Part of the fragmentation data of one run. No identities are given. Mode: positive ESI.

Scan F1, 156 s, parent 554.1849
324.1293 / 100%; 276.1208 / 71%; 466.1988 / 63%; 438.2063 / 53%; 175.0954 / 40%; 248.1300 / 39%; 536.1551 / 37%; 510.1881 / 36%; 552.2053 / 36%; 164.0725 / 33%; 282.1360 / 33%; 319.2012 / 33%; 107.0739 / 33%; 334.1574 / 32%; 106.0665 / 31%; 455.2338 / 30%; 220.0876 / 29%; 300.9926 / 28%; 160.0428 / 27%; 235.0690 / 27%; 239.1311 / 27%; 277.1080 / 26%; 344.1496 / 26%; 323.1526 / 25%; 173.0804 / 25%; 187.0996 / 25%; 100.0755 / 24%; 351.0864 / 24%

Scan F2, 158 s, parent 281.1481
281.1452 / 100%; 139.0452 / 44%; 121.0835 / 16%; 247.2330 / 13%; 177.0608 / 12%; 111.0798 / 11%; 195.0961 / 11%; 221.1132 / 9%

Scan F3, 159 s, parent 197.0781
197.0795 / 100%; 162.0992 / 9%

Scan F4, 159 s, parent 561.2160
387.1277 / 100%; 249.0653 / 31%; 388.1294 / 30%; 213.0418 / 22%; 231.0567 / 20%; 195.0316 / 12%; 389.1373 / 11%; 405.1452 / 8%; 215.0240 / 8%; 337.1166 / 8%; 179.0011 / 8%; 250.0812 / 7%; 352.1282 / 7%; 527.1672 / 7%; 405.1123 / 6%; 403.1061 / 6%; 283.1704 / 6%; 214.0318 / 6%; 248.0873 / 6%; 213.0011 / 6%; 197.0808 / 5%; 232.0234 / 5%; 338.1135 / 5%; 428.1009 / 5%; 308.1451 / 5%; 386.1680 / 5%; 384.6760 / 4%; 149.0525 / 4%

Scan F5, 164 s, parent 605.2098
227.0729 / 100%; 344.2180 / 98%; 485.1768 / 94%; 411.1528 / 89%; 195.1160 / 87%; 338.0527 / 87%; 261.0976 / 86%; 160.0971 / 84%; 466.1713 / 83%; 261.0728 / 81%; 445.1552 / 78%; 291.1297 / 77%; 381.0994 / 77%; 423.2025 / 77%; 365.1445 / 73%; 366.1265 / 62%; 347.0957 / 61%; 365.0324 / 59%; 394.2965 / 59%; 365.1068 / 58%; 603.2416 / 58%; 285.0281 / 56%; 558.2532 / 56%; 435.1422 / 55%; 445.1789 / 55%; 237.0731 / 50%; 488.2639 / 44%; 567.2513 / 42%

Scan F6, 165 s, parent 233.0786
173.0097 / 100%

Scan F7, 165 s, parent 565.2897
338.1094 / 100%; 337.0850 / 71%; 365.2246 / 46%; 207.0820 / 40%; 367.0964 / 39%; 365.1449 / 38%; 181.0533 / 36%; 149.1357 / 34%; 349.1871 / 34%; 368.1026 / 34%; 499.2586 / 32%; 199.0833 / 30%; 519.2897 / 30%; 339.1020 / 29%; 395.1322 / 29%; 315.0871 / 28%; 302.1695 / 26%; 353.1190 / 26%; 366.1229 / 26%; 559.8596 / 25%; 563.2062 / 25%; 233.0772 / 24%; 337.0526 / 24%; 563.3043 / 24%; 563.3501 / 21%; 548.2749 / 19%; 561.7151 / 18%; 249.0777 / 15%

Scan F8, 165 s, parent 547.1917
337.1036 / 100%; 337.0502 / 17%; 545.1951 / 16%; 338.1120 / 14%; 339.1069 / 12%; 185.0677 / 11%; 215.1223 / 10%; 86.0626 / 10%; 545.3101 / 10%; 355.1931 / 9%; 532.2768 / 9%; 338.0741 / 8%; 234.0821 / 8%; 349.1031 / 7%; 349.2074 / 7%; 416.1948 / 6%; 339.1331 / 6%; 317.1022 / 6%; 233.0621 / 6%; 523.2110 / 6%; 233.0407 / 5%; 544.2788 / 5%; 336.9456 / 4%

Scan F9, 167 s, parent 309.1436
121.0255 / 100%; 127.0476 / 97%; 292.1482 / 93%; 222.0621 / 91%; 139.0244 / 90%; 275.1646 / 84%; 167.0400 / 67%; 187.1481 / 34%

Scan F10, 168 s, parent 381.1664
381.1614 / 100%; 363.1532 / 66%; 364.1545 / 21%; 345.1529 / 19%; 320.1697 / 18%; 301.1667 / 17%; 345.1221 / 14%; 327.0257 / 14%; 327.1170 / 14%; 345.0888 / 14%; 329.1943 / 11%; 283.1364 / 11%; 337.1576 / 11%; 347.2009 / 8%; 277.1361 / 7%; 286.3486 / 7%; 364.1975 / 7%; 331.2076 / 6%; 378.0522 / 5%

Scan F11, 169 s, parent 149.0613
149.0587 / 100%; 105.0351 / 33%

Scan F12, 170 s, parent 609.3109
295.1533 / 100%; 606.3658 / 60%; 337.1313 / 55%; 469.2214 / 50%; 607.1716 / 45%; 292.1399 / 43%; 291.0703 / 42%; 365.0555 / 40%; 395.1254 / 40%; 247.0948 / 38%; 267.1762 / 38%; 361.1674 / 38%; 363.1813 / 38%; 431.1841 / 38%; 365.1328 / 38%; 101.0524 / 37%; 447.2737 / 35%; 344.1118 / 34%; 366.1577 / 32%; 248.1740 / 31%; 355.0747 / 29%; 606.2238 / 28%; 590.3462 / 26%; 364.9959 / 26%; 365.8413 / 26%; 430.9943 / 25%; 363.1439 / 24%; 367.1648 / 22%

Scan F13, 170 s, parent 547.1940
337.0973 / 100%; 338.1096 / 34%; 337.0497 / 22%; 242.1078 / 16%; 234.0720 / 16%; 133.0886 / 14%; 485.1401 / 14%; 209.0935 / 14%; 92.0507 / 12%; 317.2195 / 12%; 246.1089 / 11%; 219.1294 / 11%; 247.1125 / 11%; 312.1845 / 9%; 405.0473 / 9%; 545.1774 / 9%; 315.0291 / 9%; 363.0004 / 9%; 275.1034 / 8%; 305.1184 / 8%; 401.1585 / 8%; 337.0021 / 7%; 291.1128 / 7%; 133.9553 / 7%; 485.2334 / 7%; 545.1420 / 7%; 494.7094 / 5%; 357.0184 / 5%

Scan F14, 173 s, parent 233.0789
233.0797 / 100%; 163.1263 / 7%

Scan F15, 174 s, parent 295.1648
295.1651 / 100%; 139.0499 / 8%; 97.0607 / 6%; 230.1234 / 5%; 198.0275 / 5%; 139.0284 / 5%; 121.0386 / 5%; 140.0556 / 4%; 235.1237 / 4%; 249.0905 / 4%; 233.0329 / 3%; 293.0169 / 3%; 189.0485 / 3%; 251.2421 / 3%; 277.1468 / 3%; 177.0971 / 3%; 218.1258 / 2%; 237.1228 / 2%; 293.1148 / 2%

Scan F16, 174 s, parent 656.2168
653.3387 / 100%; 654.3470 / 79%; 339.1125 / 30%; 514.1300 / 15%; 121.0370 / 13%; 653.2324 / 12%; 383.2063 / 9%; 337.1088 / 9%; 427.1821 / 9%; 578.1766 / 8%; 137.0562 / 8%; 309.1253 / 8%; 340.1451 / 8%; 514.0870 / 8%; 158.0607 / 7%; 189.0861 / 7%; 161.0387 / 7%; 337.0781 / 7%; 361.1380 / 7%; 315.1041 / 6%; 338.1242 / 6%; 516.0759 / 6%; 345.1750 / 6%; 471.1322 / 6%; 531.3138 / 6%; 341.1686 / 6%; 379.1169 / 6%; 387.1315 / 6%

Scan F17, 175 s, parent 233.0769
171.0962 / 100%

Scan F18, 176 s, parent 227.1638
227.1604 / 100%; 209.1513 / 67%; 127.1129 / 49%; 208.0270 / 29%; 109.0839 / 26%; 149.1400 / 25%; 167.1390 / 24%; 121.0965 / 23%; 151.1053 / 21%; 119.0773 / 20%; 168.1382 / 19%; 170.1308 / 19%; 209.1802 / 16%; 109.1033 / 14%; 135.1166 / 12%

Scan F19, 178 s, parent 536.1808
350.1102 / 100%; 474.1865 / 63%; 309.1370 / 50%; 320.1260 / 37%; 351.1114 / 36%; 106.0670 / 32%; 99.0884 / 29%; 276.1171 / 27%; 475.1922 / 24%; 293.1345 / 22%; 445.1770 / 21%; 227.1499 / 20%; 474.1320 / 18%; 192.0124 / 17%; 248.1420 / 17%; 334.1618 / 17%; 100.0963 / 16%; 227.1671 / 16%; 321.0906 / 16%; 292.1135 / 16%; 493.1540 / 16%; 534.1125 / 16%; 320.0782 / 15%; 192.0456 / 15%; 239.1304 / 14%; 267.1137 / 14%; 275.1187 / 14%; 533.2589 / 14%

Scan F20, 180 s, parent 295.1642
295.1672 / 100%; 139.0512 / 10%; 161.1134 / 6%; 293.1779 / 5%; 169.1216 / 5%; 243.1975 / 5%; 212.0588 / 5%; 215.0247 / 4%; 250.1046 / 4%; 173.1377 / 3%; 250.1586 / 3%; 137.1273 / 3%; 142.0595 / 2%

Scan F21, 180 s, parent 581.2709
267.1598 / 100%; 268.1613 / 26%; 267.1178 / 19%; 337.0774 / 14%; 578.2339 / 10%; 579.2293 / 7%; 337.1234 / 7%; 128.0171 / 6%; 263.1473 / 5%; 227.0458 / 5%; 211.0801 / 5%; 219.0805 / 4%; 240.1710 / 4%; 463.2449 / 4%; 117.1006 / 4%; 249.1352 / 4%; 295.0759 / 4%; 321.1299 / 4%

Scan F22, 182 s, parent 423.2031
167.0706 / 100%; 405.1861 / 37%; 388.1726 / 20%; 205.0857 / 17%; 237.1192 / 17%; 261.0905 / 17%; 147.0538 / 17%; 163.0595 / 16%; 293.6848 / 15%; 177.0767 / 15%; 263.0747 / 15%; 167.0168 / 14%; 251.0948 / 14%; 281.0780 / 14%; 387.1889 / 14%; 166.9908 / 14%; 267.1669 / 14%; 219.0670 / 13%; 355.0913 / 12%; 193.0887 / 12%; 340.1203 / 12%; 312.1571 / 11%; 297.1482 / 11%; 180.9914 / 10%; 385.2295 / 10%; 107.0407 / 9%; 217.0843 / 9%; 249.0706 / 9%

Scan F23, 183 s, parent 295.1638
295.1610 / 100%; 293.1393 / 13%; 213.1859 / 8%; 277.0669 / 7%; 137.0405 / 5%; 146.0456 / 5%; 278.1461 / 5%; 184.1154 / 4%; 211.0721 / 4%; 139.0360 / 4%; 241.9537 / 4%; 257.7453 / 4%; 278.1034 / 4%; 261.2323 / 3%

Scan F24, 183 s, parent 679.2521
365.1335 / 100%; 337.1053 / 51%; 338.1124 / 14%; 366.1415 / 12%; 365.0645 / 7%; 366.1097 / 6%; 367.1344 / 5%; 367.1999 / 5%; 307.1267 / 5%; 312.0801 / 5%; 444.1849 / 4%; 597.9664 / 4%; 365.2053 / 4%; 295.1888 / 4%; 362.1760 / 4%; 451.1140 / 4%; 250.0565 / 4%; 309.1581 / 4%

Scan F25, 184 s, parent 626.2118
440.1491 / 100%; 276.1339 / 77%; 160.0483 / 63%; 282.1164 / 47%; 276.1134 / 40%; 281.1190 / 40%; 132.0354 / 38%; 333.0888 / 35%; 554.2385 / 35%; 183.1106 / 34%; 281.0926 / 32%; 264.0815 / 29%; 582.2209 / 28%; 611.3109 / 27%; 143.0727 / 27%; 201.0617 / 26%; 214.0745 / 26%; 305.0884 / 26%; 307.1604 / 26%; 337.0973 / 26%; 277.1336 / 25%; 307.0255 / 25%; 554.1829 / 25%; 291.0575 / 24%; 213.1175 / 23%; 233.1096 / 23%; 259.0927 / 23%; 333.0687 / 23%

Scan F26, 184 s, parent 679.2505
365.1361 / 100%; 337.1051 / 62%; 366.1365 / 52%; 177.1088 / 22%; 338.0916 / 12%; 133.0898 / 12%; 592.3550 / 11%; 221.1290 / 9%; 309.1868 / 8%; 367.1487 / 7%; 243.1103 / 7%; 207.0698 / 6%; 131.0710 / 6%; 193.0928 / 6%; 133.0627 / 6%; 265.1663 / 6%; 367.1055 / 6%; 435.2286 / 6%; 529.2883 / 6%; 531.2938 / 6%; 175.0934 / 5%; 222.1497 / 5%; 164.0788 / 5%; 565.2510 / 5%; 169.0483 / 5%; 368.1174 / 5%; 327.1975 / 5%; 356.2013 / 5%

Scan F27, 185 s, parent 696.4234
679.4074 / 100%; 167.0865 / 87%; 227.0513 / 85%; 165.0821 / 84%; 296.1766 / 79%; 291.0659 / 78%; 258.1630 / 74%; 232.1342 / 71%; 249.1740 / 68%; 294.1468 / 68%; 89.0584 / 67%; 461.1042 / 66%; 247.0764 / 65%; 319.1190 / 65%; 400.1949 / 65%; 235.0772 / 63%; 178.0452 / 62%; 489.0914 / 61%; 385.1943 / 60%; 371.0548 / 59%; 380.1559 / 59%; 133.0902 / 57%; 311.0337 / 57%; 410.2231 / 56%; 298.0521 / 52%; 299.2349 / 52%; 367.1360 / 52%; 433.0945 / 52%

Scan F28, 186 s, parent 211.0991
149.0557 / 100%; 105.0375 / 35%

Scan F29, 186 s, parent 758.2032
755.3615 / 100%; 758.1945 / 79%; 570.2027 / 62%; 227.0658 / 60%; 756.3832 / 58%; 755.2981 / 54%; 569.2134 / 49%; 201.0716 / 37%; 376.0611 / 33%; 616.1260 / 33%; 160.0443 / 32%; 599.1579 / 32%; 377.2439 / 28%; 338.0767 / 28%; 261.0271 / 28%; 570.2603 / 27%; 163.0755 / 26%; 245.0664 / 25%; 282.9969 / 25%; 756.3384 / 25%; 207.0796 / 24%; 326.1598 / 24%; 388.0836 / 24%; 162.0353 / 24%; 247.0770 / 23%; 336.0653 / 23%; 421.1900 / 23%; 618.0976 / 23%

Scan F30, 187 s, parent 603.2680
415.1629 / 100%; 263.0797 / 29%; 416.1675 / 22%; 245.0703 / 19%; 227.0580 / 19%; 417.1693 / 7%; 415.0832 / 7%; 433.1783 / 5%

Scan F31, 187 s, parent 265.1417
265.1387 / 100%; 205.0450 / 15%; 139.1130 / 13%; 197.0011 / 12%; 214.0932 / 11%; 221.1551 / 10%; 261.1068 / 10%; 141.0746 / 9%; 209.1422 / 9%; 229.1447 / 8%; 258.2092 / 8%; 249.0647 / 5%

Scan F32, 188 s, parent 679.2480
365.1375 / 100%; 337.1047 / 71%; 366.1430 / 32%; 367.1895 / 11%; 367.1524 / 10%; 338.1051 / 8%; 366.0742 / 8%; 367.2168 / 7%; 251.1072 / 7%; 253.0821 / 7%; 308.0708 / 7%; 292.0865 / 6%; 337.0096 / 6%; 245.1516 / 6%; 287.0916 / 5%; 336.1411 / 5%; 127.0783 / 5%; 364.9788 / 5%; 187.1035 / 5%; 195.1207 / 5%; 297.1841 / 5%; 124.0783 / 5%; 326.9930 / 5%; 365.3301 / 5%; 423.2081 / 5%; 309.1768 / 5%; 339.1225 / 5%; 163.0648 / 5%

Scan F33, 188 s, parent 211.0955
149.0620 / 100%; 211.0975 / 73%; 98.9916 / 39%; 105.0291 / 29%; 119.0880 / 29%; 135.1250 / 26%; 147.0734 / 23%; 153.1173 / 23%; 116.9911 / 20%; 98.9762 / 15%; 193.1490 / 13%; 155.0382 / 11%

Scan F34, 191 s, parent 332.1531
149.0633 / 100%; 150.0678 / 24%; 195.0719 / 19%; 105.0364 / 19%; 165.0729 / 18%; 167.1089 / 15%; 315.1255 / 14%; 181.1463 / 13%; 313.2053 / 13%; 149.0381 / 11%; 223.1458 / 9%; 175.0889 / 9%; 148.9133 / 8%

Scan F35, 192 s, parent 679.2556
365.1323 / 100%; 337.1027 / 58%; 366.1473 / 30%; 337.0601 / 17%; 367.1380 / 13%; 195.0293 / 9%; 177.1360 / 7%; 335.1360 / 7%; 338.1026 / 6%; 107.0403 / 6%; 502.0995 / 6%; 253.1496 / 6%; 425.1062 / 6%; 267.1985 / 6%; 366.0367 / 6%; 307.1661 / 5%; 563.2268 / 5%; 169.0964 / 5%; 343.1105 / 5%; 367.1075 / 5%; 435.2002 / 5%; 261.1189 / 5%; 511.3032 / 5%; 370.0711 / 4%; 365.0396 / 4%; 595.1586 / 4%; 340.0364 / 4%

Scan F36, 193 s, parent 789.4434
789.4384 / 100%; 273.1165 / 8%; 81.0371 / 8%; 372.0655 / 8%; 552.1671 / 6%; 548.1050 / 6%; 361.1969 / 6%; 177.0897 / 6%; 236.0717 / 6%; 349.1458 / 6%; 249.0846 / 6%; 652.6654 / 6%; 297.1190 / 5%; 597.2099 / 5%; 451.0723 / 5%; 566.0787 / 5%; 151.0382 / 5%; 301.1225 / 5%; 445.2485 / 5%; 747.9295 / 5%; 457.2944 / 5%; 536.1674 / 5%; 786.4157 / 5%; 377.2195 / 5%; 259.0332 / 5%; 786.4620 / 5%; 580.1694 / 5%; 343.0618 / 5%

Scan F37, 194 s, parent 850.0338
807.9856 / 100%; 850.0236 / 43%; 675.9761 / 39%; 808.9551 / 27%; 807.8610 / 25%; 297.1560 / 24%; 536.1848 / 22%; 157.0910 / 19%; 367.1506 / 17%; 379.0234 / 17%; 173.0849 / 16%; 273.1492 / 16%; 171.1055 / 15%; 183.0839 / 15%; 809.0065 / 15%; 279.1511 / 14%; 334.2274 / 14%; 165.0719 / 13%; 308.1335 / 13%; 489.2928 / 13%; 581.0299 / 13%; 177.0575 / 13%; 326.1749 / 13%; 351.1002 / 13%; 655.9767 / 13%; 427.2583 / 13%; 219.1241 / 12%; 321.9404 / 12%

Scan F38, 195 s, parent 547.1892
337.1054 / 100%; 177.1081 / 19%; 133.0822 / 16%; 239.1430 / 13%; 337.0170 / 12%; 338.0983 / 11%; 233.0766 / 11%; 181.0488 / 10%; 338.1256 / 9%; 89.0631 / 9%; 283.1311 / 7%; 214.1140 / 7%; 440.2547 / 7%; 233.0398 / 6%; 331.1816 / 6%; 365.1385 / 6%; 388.0732 / 6%; 415.2326 / 6%; 243.1294 / 5%; 369.2902 / 5%; 217.0632 / 5%; 109.0311 / 5%; 165.0559 / 5%; 283.1635 / 5%; 284.1547 / 5%; 341.0205 / 4%; 99.0460 / 4%; 290.1797 / 4%

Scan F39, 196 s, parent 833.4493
831.1867 / 100%; 830.4565 / 94%; 724.1508 / 85%; 427.2839 / 84%; 829.3804 / 84%; 143.0812 / 81%; 549.1045 / 81%; 492.2198 / 78%; 275.1454 / 77%; 315.2196 / 75%; 404.1080 / 75%; 309.1678 / 70%; 197.0986 / 68%; 807.9174 / 68%; 237.0524 / 67%; 270.1359 / 67%; 332.2239 / 66%; 107.0519 / 62%; 382.2999 / 62%; 107.0810 / 61%; 775.4147 / 58%; 259.0721 / 57%; 261.0840 / 54%; 693.3984 / 54%; 201.1086 / 53%; 813.3397 / 52%; 276.1658 / 51%; 466.1703 / 51%

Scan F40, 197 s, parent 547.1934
337.1020 / 100%; 181.0478 / 44%; 233.0774 / 30%; 338.1047 / 26%; 337.0510 / 20%; 337.0617 / 20%; 181.0228 / 18%; 182.0670 / 12%; 338.0757 / 12%; 185.0778 / 12%; 95.0559 / 10%; 311.1809 / 10%; 339.1643 / 9%; 303.0954 / 8%; 195.1132 / 8%; 289.0906 / 7%; 339.1258 / 7%; 215.0205 / 7%; 265.0155 / 7%; 287.1523 / 7%; 178.1197 / 7%; 315.0398 / 6%; 337.9882 / 6%; 339.0770 / 6%; 166.0516 / 6%; 117.0750 / 6%; 151.0424 / 6%; 229.0439 / 6%

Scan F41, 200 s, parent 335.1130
285.0686 / 100%; 230.0569 / 97%; 207.0590 / 70%; 215.0163 / 62%; 213.0891 / 59%; 333.1674 / 54%; 160.9813 / 53%; 150.0660 / 50%; 154.0277 / 50%; 288.2183 / 48%; 333.2030 / 41%; 149.0564 / 38%; 230.0782 / 37%; 227.2086 / 34%; 181.0426 / 32%; 226.0704 / 30%; 330.0771 / 29%; 303.0664 / 28%; 255.0530 / 21%; 183.1463 / 17%; 249.0345 / 16%; 184.0844 / 13%

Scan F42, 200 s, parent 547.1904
337.1020 / 100%; 338.1082 / 18%; 233.0803 / 12%

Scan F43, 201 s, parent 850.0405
807.9997 / 100%; 850.0406 / 52%; 543.9709 / 32%; 807.8680 / 26%; 807.9141 / 24%; 219.1363 / 22%; 675.9964 / 21%; 808.9520 / 17%; 413.2414 / 17%; 471.9358 / 16%; 563.9603 / 16%; 169.0854 / 14%; 234.9624 / 14%; 177.1042 / 14%; 238.9526 / 14%; 265.0745 / 14%; 134.1090 / 13%; 410.2431 / 12%; 808.9947 / 12%; 170.0921 / 12%; 187.0811 / 12%; 131.0467 / 11%; 142.0449 / 11%; 182.0488 / 11%; 233.0824 / 11%; 236.9445 / 11%; 245.9399 / 11%; 253.1621 / 11%

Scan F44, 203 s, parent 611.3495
177.1118 / 100%; 133.0716 / 65%; 133.0824 / 55%; 287.1444 / 42%; 195.1312 / 38%; 393.2136 / 32%; 195.1044 / 31%; 283.1830 / 31%; 265.1455 / 31%; 419.2306 / 31%; 243.1171 / 30%; 109.0673 / 27%; 178.1212 / 27%; 449.1973 / 26%; 405.0206 / 25%; 361.1409 / 24%; 375.2104 / 24%; 99.0452 / 23%; 144.0663 / 23%; 95.0538 / 23%; 547.1526 / 23%; 89.0601 / 22%; 309.1646 / 22%; 160.0361 / 22%; 230.0339 / 22%; 131.0633 / 22%; 171.1134 / 22%; 162.0464 / 21%

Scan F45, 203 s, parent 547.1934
337.1057 / 100%; 338.1080 / 19%; 233.0797 / 15%; 339.0945 / 4%

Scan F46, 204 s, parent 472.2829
133.0864 / 100%; 177.1179 / 62%; 233.0774 / 46%; 89.0621 / 41%; 175.1019 / 37%; 221.1355 / 26%; 261.1070 / 23%; 124.0790 / 23%; 283.1771 / 21%; 267.2253 / 21%; 415.2311 / 18%; 89.0380 / 18%; 245.1291 / 17%; 470.2004 / 17%; 255.1010 / 16%; 188.1045 / 16%; 183.0760 / 16%; 379.1210 / 16%; 173.0629 / 15%; 233.0127 / 15%; 240.1559 / 15%; 99.0447 / 14%; 177.0851 / 14%; 178.1162 / 14%; 273.0936 / 14%; 330.1554 / 14%; 179.1261 / 14%; 267.0433 / 14%

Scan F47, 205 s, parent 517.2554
211.1684 / 100%; 173.1273 / 47%; 305.1400 / 42%; 209.1517 / 37%; 211.1367 / 34%; 177.0943 / 32%; 87.0406 / 28%; 144.0353 / 28%; 287.0712 / 28%; 289.0916 / 27%; 145.0488 / 26%; 261.0358 / 26%; 164.1068 / 25%; 283.1855 / 25%; 103.0233 / 23%; 307.1691 / 23%; 133.0798 / 22%; 205.0798 / 22%; 305.1183 / 22%; 308.0869 / 22%; 364.1511 / 21%; 261.0945 / 20%; 119.0925 / 20%; 275.1634 / 20%; 151.9927 / 20%; 333.1554 / 20%; 110.1115 / 19%; 193.1535 / 19%

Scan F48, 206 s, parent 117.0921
117.0930 / 100%; 87.0474 / 12%; 89.0633 / 10%; 89.0396 / 6%; 99.0843 / 5%

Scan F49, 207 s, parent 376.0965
160.0440 / 100%; 149.0517 / 43%; 374.2258 / 36%; 114.0358 / 26%; 87.0206 / 20%; 329.2121 / 19%; 162.0235 / 16%; 207.1802 / 15%; 303.0271 / 15%; 159.8909 / 13%; 345.1223 / 13%; 291.1841 / 13%; 374.1825 / 12%; 353.1487 / 12%; 195.0382 / 11%; 167.0775 / 11%; 113.0853 / 10%; 229.1014 / 10%; 207.0636 / 10%; 357.1720 / 9%; 120.9078 / 9%; 338.1446 / 9%; 295.0977 / 8%; 376.0919 / 7%; 253.0903 / 6%

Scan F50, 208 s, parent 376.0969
160.0450 / 100%; 305.2122 / 28%; 374.1251 / 27%; 374.2226 / 26%; 137.0986 / 23%; 341.2354 / 23%; 149.0593 / 23%; 160.9903 / 22%; 151.0650 / 21%; 293.1552 / 21%; 181.0540 / 21%; 291.2016 / 19%; 239.1116 / 19%; 149.0186 / 18%; 149.0297 / 18%; 236.0052 / 18%; 133.0383 / 17%; 199.1252 / 16%; 197.0792 / 16%; 374.1679 / 16%; 107.0851 / 15%; 324.2161 / 15%; 345.0936 / 15%; 197.1452 / 14%; 371.0349 / 13%; 182.1615 / 12%; 302.0449 / 12%; 329.2011 / 11%

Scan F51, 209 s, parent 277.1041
277.1026 / 100%; 93.0745 / 4%; 205.1165 / 3%; 163.0740 / 3%; 237.0143 / 3%; 193.1606 / 2%; 216.1151 / 2%

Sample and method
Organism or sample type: Homo sapiens
MS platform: maXis
This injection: method: reverse phase C18, positive ESI, maXis II; clinical group: deceased; treatment: decomposition of donor body outdoors; extract: 80% methanol; material: skin swab
Data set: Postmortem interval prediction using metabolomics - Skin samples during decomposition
